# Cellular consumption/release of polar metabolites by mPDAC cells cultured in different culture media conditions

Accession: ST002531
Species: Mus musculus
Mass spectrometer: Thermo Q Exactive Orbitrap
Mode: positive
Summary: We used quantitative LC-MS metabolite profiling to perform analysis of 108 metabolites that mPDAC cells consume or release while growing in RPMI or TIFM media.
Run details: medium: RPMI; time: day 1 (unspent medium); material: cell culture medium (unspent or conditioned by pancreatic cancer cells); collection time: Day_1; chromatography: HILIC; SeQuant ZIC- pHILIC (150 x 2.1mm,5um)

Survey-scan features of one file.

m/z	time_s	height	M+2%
104.071	16	4.0e6	-
104.071	23	4.0e6	-
104.071	41	4.1e6	-
104.071	44	3.7e6	-
104.071	55	4.5e6	-
104.071	88	4.4e6	-
83.061	90	1.3e6	-
104.071	95	4.4e6	-
104.071	101	5.0e6	-
480.317	107	1.1e6	-
671.657	108	2.6e6	-
950.635	108	1.2e6	-
674.683	108	7.2e5	-
809.683	109	3.6e6	-
675.687	109	2.4e6	-
72.703	109	1.9e6	-
669.641	109	1.7e6	-
645.650	109	1.3e6	-
777.631	109	1.3e6	-
787.707	109	1.1e6	-
621.311	109	1.1e6	-
799.645	109	9.3e5	-
159.561	109	7.7e5	-
72.814	109	6.5e5	-
654.333	111	3.8e7	9
680.480	111	1.2e7	11
638.337	111	1.1e7	10
811.699	111	6.8e6	-
785.691	111	5.9e6	-
813.715	111	5.7e6	-
391.285	111	4.5e6	-
741.640	111	4.1e6	-
934.641	111	3.3e6	20
673.671	111	3.2e6	-
807.668	111	1.5e6	-
677.703	111	1.3e6	-
419.316	111	1.3e6	-
670.653	111	1.0e6	-
801.552	111	9.5e5	-
458.421	111	8.9e5	-
